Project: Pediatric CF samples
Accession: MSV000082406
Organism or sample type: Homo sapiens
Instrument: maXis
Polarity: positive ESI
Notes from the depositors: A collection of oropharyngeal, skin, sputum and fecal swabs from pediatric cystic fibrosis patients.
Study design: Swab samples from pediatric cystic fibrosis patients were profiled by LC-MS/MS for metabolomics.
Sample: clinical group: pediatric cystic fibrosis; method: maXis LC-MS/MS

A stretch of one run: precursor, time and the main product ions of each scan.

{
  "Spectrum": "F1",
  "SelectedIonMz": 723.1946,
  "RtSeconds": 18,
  "productMz": [180.8981,198.8684,362.1021,365.1050,381.0778,381.1515,382.0819,383.0778,479.0518,527.1499],
  "relInt": [1,1,1,8,100,1,15,11,1,2]
}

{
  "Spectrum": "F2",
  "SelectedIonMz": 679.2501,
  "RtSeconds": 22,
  "productMz": [149.0546,337.1019,338.1067,339.1093,365.1350,366.1045,366.1372,367.1382,472.5573,573.0970],
  "relInt": [2,49,6,2,100,2,21,5,2,2]
}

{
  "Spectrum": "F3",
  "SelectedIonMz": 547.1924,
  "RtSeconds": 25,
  "productMz": [233.0777,337.1024,338.1089,339.1187],
  "relInt": [13,100,20,5]
}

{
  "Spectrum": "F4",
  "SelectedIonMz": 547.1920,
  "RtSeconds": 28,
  "productMz": [233.0777,234.0839,337.1035,338.1071],
  "relInt": [11,4,100,20]
}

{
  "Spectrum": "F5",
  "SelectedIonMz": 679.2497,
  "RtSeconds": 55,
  "productMz": [243.0977,337.1055,338.1039,365.1332,365.2500,366.1367],
  "relInt": [3,48,15,100,4,12]
}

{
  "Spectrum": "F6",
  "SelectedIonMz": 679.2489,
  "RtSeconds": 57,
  "productMz": [337.1029,338.1096,365.1336,366.1370],
  "relInt": [35,4,100,19]
}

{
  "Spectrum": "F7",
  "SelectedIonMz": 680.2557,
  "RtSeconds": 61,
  "productMz": [157.0472,185.0396,234.0824,337.1024,338.1118,351.0149,365.1351,366.1373,366.2448,367.1584,390.1069,437.9156,502.7270,516.9260,528.6926,564.7266,622.7183],
  "relInt": [1,2,1,44,9,2,100,14,2,2,2,2,2,2,1,2,2]
}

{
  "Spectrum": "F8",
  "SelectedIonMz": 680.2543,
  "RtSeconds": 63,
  "productMz": [105.0340,161.9936,337.1042,338.1038,338.1271,365.1339,366.1372,367.1417,367.1648,399.0594,505.1383,548.9856,554.6337,577.9151,627.7435,632.7969,641.8058],
  "relInt": [4,3,53,6,7,100,19,3,4,2,3,3,2,2,2,2,2]
}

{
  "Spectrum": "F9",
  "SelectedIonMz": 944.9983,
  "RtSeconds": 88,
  "productMz": [181.0809,225.0723,365.1245,384.1002,542.7560,549.0482,616.8972,700.6927,711.7300,878.0201,941.0043,941.4857,945.0084],
  "relInt": [18,22,24,19,20,16,17,22,20,15,18,14,100]
}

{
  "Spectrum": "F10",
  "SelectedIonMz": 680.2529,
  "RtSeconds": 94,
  "productMz": [203.0532,232.9666,243.1009,337.1021,338.1053,365.1333,366.1346,367.1163,367.1484,396.8629,444.7769,469.0417,510.9035,536.0177,579.5374,612.8264],
  "relInt": [3,2,2,39,9,100,19,2,2,2,2,2,2,2,2,2]
}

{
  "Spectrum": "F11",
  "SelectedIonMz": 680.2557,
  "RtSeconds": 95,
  "productMz": [163.0790,243.0905,336.2210,337.1039,337.7261,338.1127,339.1030,363.9761,365.1360,366.1375,367.1391,374.7708,384.8792,464.0991,474.8433,477.2054,501.0438,596.7943,602.8279,608.4827],
  "relInt": [4,3,3,58,3,11,8,4,100,29,11,3,3,3,3,5,3,3,3,3]
}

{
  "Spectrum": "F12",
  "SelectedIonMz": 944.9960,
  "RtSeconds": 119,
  "productMz": [107.9669,183.1019,243.0964,261.1048,337.1097,339.0964,365.1315,628.8851,773.6696,812.9424,930.6040,944.9979],
  "relInt": [27,85,37,39,26,24,49,21,39,24,76,100]
}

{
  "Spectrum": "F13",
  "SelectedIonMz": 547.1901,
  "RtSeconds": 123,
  "productMz": [233.0743,264.9147,337.1046,338.1041,361.2881,384.9614,389.8611,394.8203,402.9587,415.0328,472.9117,490.7610,494.8283],
  "relInt": [20,9,100,23,7,8,10,7,5,6,8,9,6]
}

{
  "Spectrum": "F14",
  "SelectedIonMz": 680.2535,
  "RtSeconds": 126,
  "productMz": [233.0757,337.1053,338.1037,339.1029,365.1351,366.1349,367.1040,367.1395,404.0060,419.0778,563.7571,579.7869],
  "relInt": [3,69,9,3,100,23,3,9,3,3,4,4]
}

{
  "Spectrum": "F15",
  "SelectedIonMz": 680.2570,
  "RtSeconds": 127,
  "productMz": [292.8232,337.1042,338.1139,339.1091,339.2346,346.9584,356.0105,365.0797,365.1342,366.1368,367.1373,423.7610,427.0268,439.0574,451.0469,470.8550,528.7489,534.0324,597.9493],
  "relInt": [3,58,9,7,5,4,2,2,100,16,4,3,4,3,4,2,2,3,3]
}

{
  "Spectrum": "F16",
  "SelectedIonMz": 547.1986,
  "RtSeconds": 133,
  "productMz": [110.0711,164.9221,233.0751,259.0778,261.1205,295.1986,300.9395,313.0443,335.2482,337.0993,338.1055,339.0868,344.8818,358.7972,379.0221,394.8536,394.9271,407.0671,410.8495,431.0090,512.7765,538.9083],
  "relInt": [6,4,18,4,5,4,5,4,11,100,13,6,7,4,4,5,5,5,7,5,5,5]
}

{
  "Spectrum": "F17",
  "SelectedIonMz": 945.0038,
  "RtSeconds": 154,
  "productMz": [129.0481,197.1101,233.0801,233.0911,337.1035,601.2316,665.4270,670.8737,673.9019,716.3733,748.5931,758.3908,922.2482,944.9900],
  "relInt": [53,51,34,51,59,47,39,47,34,40,37,43,42,100]
}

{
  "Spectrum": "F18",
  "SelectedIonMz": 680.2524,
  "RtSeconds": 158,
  "productMz": [183.0910,239.0560,243.0924,249.0641,269.1375,335.9442,337.1024,338.1075,339.1051,365.1342,366.1404,366.1961,367.1433,418.1428,450.7502,450.7776,460.8652,545.8594,546.0359,599.2575,637.3122,652.5726,677.2524],
  "relInt": [3,2,2,3,2,2,58,27,5,100,26,2,3,3,2,3,2,3,3,2,3,2,2]
}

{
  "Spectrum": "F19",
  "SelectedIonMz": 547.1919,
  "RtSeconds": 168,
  "productMz": [130.1218,142.9585,153.0040,162.1050,233.0732,234.0811,239.0820,280.1324,282.0516,314.0416,331.1919,337.1027,338.0579,338.1048,349.0489,352.9557,354.8799,361.8321,364.0513,365.1291,365.9006,401.1027,425.0531,432.9948,459.1302,494.1247,528.8597,530.9827],
  "relInt": [5,5,4,4,15,4,4,5,5,4,4,100,4,18,3,4,5,5,5,7,3,6,4,6,4,4,4,4]
}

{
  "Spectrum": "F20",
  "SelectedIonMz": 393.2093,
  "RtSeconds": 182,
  "productMz": [120.0809,139.0414,148.0753,149.0608,158.9021,163.0779,167.0621,170.0728,170.9418,182.9796,204.9807,211.1888,212.0774,214.0143,220.8799,221.0680,228.0385,233.1618,234.0456,235.0991,243.0768,259.1090,273.0344,281.0582,285.1488,311.0491,359.0284,393.2060],
  "relInt": [9,8,8,11,7,7,7,7,8,8,9,7,8,7,9,8,7,8,9,7,7,10,7,10,8,9,9,100]
}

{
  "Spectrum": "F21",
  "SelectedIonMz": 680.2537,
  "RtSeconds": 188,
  "productMz": [243.1080,310.0659,319.1068,320.8745,337.1031,337.1643,338.1075,339.1105,365.1348,365.3092,366.1381,367.1427,382.8510,409.1842,452.2001,463.1505,484.5552,552.9770,658.8590],
  "relInt": [1,1,1,1,44,2,9,2,100,1,25,3,1,2,1,1,1,1,1]
}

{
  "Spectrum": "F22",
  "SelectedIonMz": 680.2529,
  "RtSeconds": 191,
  "productMz": [123.0853,243.0949,337.1040,338.1060,339.1086,365.1342,366.1364,367.1425,426.1013,452.9661,466.0177,502.2395],
  "relInt": [1,2,49,10,1,100,21,5,1,1,1,2]
}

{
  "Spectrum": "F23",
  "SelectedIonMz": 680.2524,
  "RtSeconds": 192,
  "productMz": [163.0712,337.1040,337.3103,338.1075,359.1653,365.1348,366.1394,367.1424,368.1479,385.0976,474.1421,480.1497,647.8754],
  "relInt": [2,42,1,11,1,100,18,4,1,1,1,1,1]
}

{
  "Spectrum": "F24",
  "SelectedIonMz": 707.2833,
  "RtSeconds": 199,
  "productMz": [169.1258,179.0702,189.9774,229.1074,233.0837,271.1801,272.0811,284.8520,297.0723,302.0818,318.0896,334.1532,337.1029,365.1346,366.1389,367.1417,388.0991,391.0563,391.1344,413.9781,456.0761,475.2557,491.1177,510.8581,546.7688,578.9171,593.0202,684.1968],
  "relInt": [4,3,4,4,4,4,3,3,5,3,4,4,4,100,12,11,3,4,5,4,3,4,4,4,4,3,4,4]
}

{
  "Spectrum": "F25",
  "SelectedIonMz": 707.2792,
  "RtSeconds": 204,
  "productMz": [80.9619,163.0674,201.0949,266.1402,267.1116,283.0628,285.0729,332.1484,332.9896,338.1272,340.9875,358.9974,365.1327,365.1925,366.1432,367.1439,401.0999,425.0935,444.1259,469.8030,521.1826,528.1109,530.8165,561.2039,615.2787,616.0501,640.2220,641.0954],
  "relInt": [4,5,4,3,4,4,4,3,4,4,6,3,100,4,22,13,3,3,5,5,3,6,3,4,5,5,3,3]
}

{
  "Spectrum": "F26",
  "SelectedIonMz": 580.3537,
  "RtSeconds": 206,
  "productMz": [164.9194,167.0684,181.0517,181.0903,190.0937,207.0940,212.0551,229.0493,235.1505,243.1087,249.1113,265.1408,266.1108,267.1564,268.1521,270.0670,318.9896,336.1982,337.1047,338.1089,340.1519,344.9638,349.1543,359.2751,365.1354,401.0172,417.1578,473.4673],
  "relInt": [6,9,7,5,5,18,6,6,6,5,9,36,8,36,9,6,5,6,100,7,6,5,7,5,5,6,6,8]
}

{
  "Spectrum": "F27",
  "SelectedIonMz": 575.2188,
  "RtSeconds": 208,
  "productMz": [89.0572,107.0952,142.9385,163.0443,184.1659,223.1063,233.0801,235.1121,249.0607,261.1071,263.1251,337.1056,338.1071,341.2375,365.1357,366.1350,371.1542,373.0093,386.9992,387.1114,389.6842,398.7937,407.0754,416.1775,417.1879,461.0277,568.2684,575.2163],
  "relInt": [8,13,8,8,7,9,18,8,16,20,11,77,15,7,100,25,7,8,7,9,7,8,10,7,8,7,7,12]
}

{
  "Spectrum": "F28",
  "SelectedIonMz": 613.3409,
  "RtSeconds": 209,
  "productMz": [99.0419,153.1315,178.8441,184.0737,220.1281,249.0663,265.0701,267.1622,268.1589,287.0919,295.1552,309.0359,309.1190,312.9847,320.0639,328.1229,337.1034,339.1253,365.1351,366.1339,441.1291,463.0471,523.7670,533.2832,562.9794,565.8275,611.3328,613.3395],
  "relInt": [7,11,8,9,8,8,8,8,8,9,8,7,7,7,7,10,27,9,24,24,7,7,10,8,8,8,11,100]
}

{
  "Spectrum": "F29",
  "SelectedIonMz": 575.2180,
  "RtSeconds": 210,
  "productMz": [149.0510,151.0873,156.9894,177.0100,181.0711,183.0991,183.1534,191.0660,233.0763,245.0287,245.9522,261.1078,285.1508,290.8912,290.9948,315.0513,322.1890,324.9933,337.1039,338.1120,365.1353,366.1358,367.1657,434.0889,476.9506,508.2120,512.3823,571.3246],
  "relInt": [12,6,7,6,8,7,10,7,13,7,9,16,8,7,7,7,6,7,84,23,100,27,7,8,8,14,7,9]
}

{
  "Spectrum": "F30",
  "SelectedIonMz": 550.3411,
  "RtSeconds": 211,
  "productMz": [139.0405,149.0604,163.0751,164.1178,175.9964,212.1010,227.0661,231.0612,233.0772,235.0799,267.0548,267.0952,292.1386,311.1369,325.1898,330.0655,337.1032,338.1049,340.0989,356.1934,363.0616,365.1335,369.1343,400.8649,403.4013,409.0588,425.0246,492.9225],
  "relInt": [7,6,7,7,7,6,6,9,21,6,7,6,6,8,13,9,100,21,7,7,7,40,8,7,9,7,8,8]
}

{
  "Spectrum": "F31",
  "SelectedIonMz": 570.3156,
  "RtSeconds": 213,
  "productMz": [105.0315,107.0861,146.0587,181.0523,203.1142,219.0969,220.0641,249.1118,251.1233,267.0445,279.0542,291.1216,295.1466,303.0504,308.0806,325.0325,337.0387,337.1010,348.0410,356.1025,363.0751,388.0526,389.0786,407.0622,417.9853,420.9376,428.1022,570.3140],
  "relInt": [9,13,14,11,12,29,11,71,13,11,10,13,13,10,11,13,11,23,10,12,10,10,10,13,18,10,12,100]
}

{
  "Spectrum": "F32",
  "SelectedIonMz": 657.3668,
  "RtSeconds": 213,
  "productMz": [142.9375,145.0159,181.0466,261.1115,283.1556,309.0884,313.1926,327.0735,339.1188,341.1739,343.0518,343.1762,362.7784,364.1862,389.0932,418.1375,445.0436,474.7954,485.7495,487.1812,499.2359,510.7049,517.8719,529.0044,543.0851,567.1735,637.5500,657.3620],
  "relInt": [7,9,16,8,9,7,7,7,8,8,8,7,7,8,9,7,8,8,7,7,7,8,9,7,8,8,7,100]
}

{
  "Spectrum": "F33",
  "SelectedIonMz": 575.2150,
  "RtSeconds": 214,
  "productMz": [111.0425,137.0629,167.0901,205.0819,218.0827,233.0757,259.0992,261.1100,287.0570,303.1182,313.0974,315.6569,325.0981,337.1046,338.1098,354.0762,365.1311,366.1434,367.1609,403.1407,413.0873,413.1692,420.9875,453.1685,505.1260,522.0862,531.1479,575.2123],
  "relInt": [8,12,8,12,10,11,9,37,13,8,9,11,9,81,26,9,100,18,10,9,9,10,10,8,10,9,10,46]
}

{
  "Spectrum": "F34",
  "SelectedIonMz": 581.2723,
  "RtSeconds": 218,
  "productMz": [265.1418,267.1562,267.2567,268.1597,269.1588,271.1172,337.1028,338.1064,365.1333],
  "relInt": [2,100,1,12,1,1,16,2,2]
}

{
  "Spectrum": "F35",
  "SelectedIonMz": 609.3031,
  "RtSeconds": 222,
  "productMz": [179.0712,181.0503,203.1209,237.0265,265.1422,267.1555,268.1563,293.0958,293.1383,295.1183,295.1493,327.1067,332.0433,335.1825,337.0267,337.1055,338.1076,365.1339,365.2009,366.1442,369.1766,373.1288,405.4633,448.9726,465.1385,519.1985,536.5028,553.1334],
  "relInt": [4,3,3,3,3,100,12,3,12,3,8,3,4,3,3,17,4,33,3,4,3,3,4,3,3,3,3,3]
}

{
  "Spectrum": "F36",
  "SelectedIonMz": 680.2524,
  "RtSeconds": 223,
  "productMz": [113.0632,121.0845,133.0828,177.1132,189.0875,235.0936,241.1078,337.1028,338.1054,365.1336,365.2965,366.1375,367.1134,367.1394,390.2392,392.1632,419.1463,422.1349,439.0858,474.0736,524.9114],
  "relInt": [1,1,3,2,1,1,1,41,11,100,1,25,1,4,1,1,1,1,1,2,1]
}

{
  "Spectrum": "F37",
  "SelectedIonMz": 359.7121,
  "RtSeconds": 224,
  "productMz": [89.0503,97.0593,103.0565,105.0346,106.0361,131.0528,131.0830,133.0858,137.0435,151.0367,163.0745,164.0739,178.9978,181.0482,197.0047,199.0552,211.0507,215.0222,219.0421,227.1044,238.0298,240.0829,241.0838,266.1037,267.1313,277.0929,283.0339,357.1859],
  "relInt": [4,3,3,46,10,4,4,4,4,4,100,6,5,20,5,7,4,8,4,3,3,4,5,3,3,9,4,4]
}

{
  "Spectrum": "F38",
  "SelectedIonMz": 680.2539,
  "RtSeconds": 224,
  "productMz": [87.8714,107.0696,133.0842,133.1027,169.1220,337.1044,337.1740,338.1072,339.1090,365.1342,366.1397,367.1344,368.1423,370.6911,422.7857,443.0243,451.0719,460.1263,567.0968,580.8466],
  "relInt": [1,1,2,1,1,52,2,14,2,100,26,4,1,1,1,1,1,1,1,1]
}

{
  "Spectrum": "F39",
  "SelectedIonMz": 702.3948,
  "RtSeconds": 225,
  "productMz": [81.0452,161.0649,163.0774,192.0376,193.0986,205.0577,209.0406,222.1359,337.1026,341.1511,341.6681,365.1353,367.1448,372.9638,385.1290,433.9449,456.9750,459.1995,472.5367,493.0749,493.1458,506.0333,511.0408,531.2038,559.1403,645.3134,690.2815,702.4000],
  "relInt": [17,16,24,19,19,17,23,14,28,14,30,67,20,15,21,17,18,15,22,15,18,15,25,24,15,19,16,100]
}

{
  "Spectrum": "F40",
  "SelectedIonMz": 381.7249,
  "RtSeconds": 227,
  "productMz": [111.0734,123.0836,131.0759,133.0850,149.0564,175.0926,179.0703,189.0996,199.0428,213.0835,215.0178,221.1340,222.0698,225.0617,235.1096,240.0765,243.1073,248.0111,256.0432,293.1529,298.1066,311.0589,314.1044,317.1327,321.1350,337.1683,345.1809,359.1821],
  "relInt": [35,39,40,100,99,53,36,42,60,50,48,35,38,47,35,40,42,43,43,48,38,48,35,36,36,35,35,77]
}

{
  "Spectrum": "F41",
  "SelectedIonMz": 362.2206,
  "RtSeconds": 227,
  "productMz": [105.0332,137.0658,137.0940,163.0753,163.1145,164.0762,167.0667,187.0376,191.0669,197.0155,199.0494,203.0611,203.1063,207.1417,209.1183,215.0183,223.0788,233.0398,243.1067,246.1094,249.1070,259.1066,263.0758,276.9971,279.0645,279.2064,307.0956,360.2558],
  "relInt": [59,6,4,100,5,9,7,5,5,4,7,6,7,6,4,9,6,5,5,7,4,4,7,5,6,5,7,6]
}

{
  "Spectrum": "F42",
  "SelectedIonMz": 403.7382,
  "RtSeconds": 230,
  "productMz": [89.0592,131.0694,133.0874,149.0578,167.0686,177.1138,181.0551,181.0831,205.0883,215.0346,221.1299,233.0712,233.0995,234.0646,249.0941,253.0511,305.0762,309.1091,310.0817,313.1336,315.0972,318.0936,330.1069,331.1732,337.1075,371.1448,383.1524,384.1564],
  "relInt": [37,31,100,48,48,62,38,37,30,23,27,45,26,25,23,23,24,42,25,23,23,25,47,22,61,23,48,29]
}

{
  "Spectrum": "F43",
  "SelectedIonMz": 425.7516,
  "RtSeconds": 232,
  "productMz": [97.0268,133.0862,135.0877,163.0563,169.0844,172.9414,179.0763,186.0347,188.1009,197.0146,197.0805,201.0894,209.0803,232.1071,237.0689,241.0882,267.0520,268.1270,269.0370,275.1451,285.0096,303.0485,331.0920,350.9533,375.2087,385.0998,395.2206,403.2031],
  "relInt": [33,100,32,35,39,35,40,31,30,38,36,32,44,33,36,43,43,31,35,37,30,31,45,35,29,31,41,31]
}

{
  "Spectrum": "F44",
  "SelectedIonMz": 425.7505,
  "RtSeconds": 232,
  "productMz": [89.0586,102.0696,107.0673,133.0879,144.0784,167.0680,173.0455,173.0763,177.0512,177.1115,189.0907,211.0633,218.1012,232.0715,233.0260,239.1490,249.0874,249.1169,251.0835,262.1234,265.1434,279.0926,283.0808,284.1351,285.0586,331.1742,403.2138,403.7048],
  "relInt": [72,19,18,100,30,65,26,25,25,84,18,22,29,38,23,18,18,19,30,18,25,21,22,19,32,25,35,51]
}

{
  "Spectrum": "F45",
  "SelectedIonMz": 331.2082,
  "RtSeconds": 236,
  "productMz": [91.0521,96.0869,102.0912,105.0335,106.0378,107.0437,121.0635,131.0738,145.0360,147.1208,149.0589,149.0999,150.0607,167.0166,189.0665,189.1262,209.0446,210.0443,211.0776,212.8394,215.0270,217.0889,218.0582,223.0978,231.0884,245.0714,266.1203,331.2078],
  "relInt": [2,2,2,58,5,2,2,2,2,2,100,2,8,2,2,2,3,2,2,2,2,2,2,2,2,4,2,16]
}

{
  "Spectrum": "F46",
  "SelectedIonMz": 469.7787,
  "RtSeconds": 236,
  "productMz": [87.0442,89.0588,133.0838,177.1101,181.0551,221.1414,223.1532,233.0787,240.1109,261.1129,263.0804,269.0818,283.1438,283.1815,287.0886,297.1326,309.1627,309.2007,319.1160,319.1469,340.1071,360.6736,379.1608,399.1733,400.0797,406.2067,426.6649,427.1090],
  "relInt": [30,53,100,48,33,36,29,62,43,30,40,32,34,28,35,31,35,45,32,36,32,47,31,35,28,29,32,29]
}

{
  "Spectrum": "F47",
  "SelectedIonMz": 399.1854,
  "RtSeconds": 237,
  "productMz": [98.9856,105.0320,107.0877,167.0863,173.0680,175.0716,185.0982,191.0745,192.0772,193.0708,194.0738,209.1059,211.0892,213.0784,229.0905,230.0927,231.0897,233.0814,245.0701,247.1013,248.1031,249.0999,263.0786,343.0313,357.1914,363.1544,381.1693,399.1866],
  "relInt": [3,4,3,3,3,3,5,14,3,21,6,4,38,10,100,26,9,3,10,60,14,8,6,3,3,3,11,7]
}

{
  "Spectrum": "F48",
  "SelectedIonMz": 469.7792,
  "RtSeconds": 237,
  "productMz": [87.0447,89.0616,133.0893,134.0889,177.1092,188.1001,199.1005,210.1156,221.1363,227.1201,233.0746,239.1494,245.0717,247.0823,248.1055,256.0294,261.1159,262.1068,262.1455,279.1101,281.0838,282.0742,297.1052,337.1112,366.1348,437.1576,465.2002,467.2255],
  "relInt": [36,23,58,39,100,29,24,22,79,25,27,29,36,37,26,27,36,31,27,26,29,26,23,47,24,22,24,34]
}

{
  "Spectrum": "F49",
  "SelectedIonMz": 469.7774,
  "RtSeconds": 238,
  "productMz": [89.0599,90.0627,91.0607,133.0852,167.0621,168.0739,177.1139,178.1178,193.0881,201.1290,230.1095,239.1419,241.1205,247.0858,261.1047,283.1071,283.1697,290.1059,297.1351,309.1918,322.1149,390.9462,424.4812,431.2574,437.1478,461.3081,464.2007,467.2646],
  "relInt": [53,18,18,100,17,19,97,29,17,17,21,24,17,19,30,17,27,18,22,17,20,16,19,17,20,18,16,38]
}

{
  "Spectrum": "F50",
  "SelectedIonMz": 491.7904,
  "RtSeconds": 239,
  "productMz": [89.0577,110.0696,124.0809,127.0783,131.0735,133.0847,144.0791,151.0327,166.0876,168.1047,169.0096,177.1118,195.1077,215.0246,221.1361,223.1020,223.1354,230.0983,263.0800,281.1212,283.1744,291.1254,317.0639,337.1109,343.1149,374.8701,443.0669,459.2833],
  "relInt": [26,18,24,15,22,100,65,16,32,18,18,70,19,18,57,21,19,18,22,17,46,21,19,24,16,16,18,16]
}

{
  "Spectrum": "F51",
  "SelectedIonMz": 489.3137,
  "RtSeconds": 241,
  "productMz": [89.0610,117.0869,133.0841,134.0932,142.0916,166.0902,173.0828,175.0976,177.1107,188.0991,199.0645,221.1361,229.0826,239.1477,261.1060,265.1610,279.1495,281.1339,282.1295,283.1746,327.2023,353.2121,365.1481,392.1954,422.1271,427.1083,435.1773,435.3240],
  "relInt": [20,7,100,19,7,9,7,15,63,15,7,12,7,10,7,22,8,8,7,16,8,9,7,7,7,12,7,7]
}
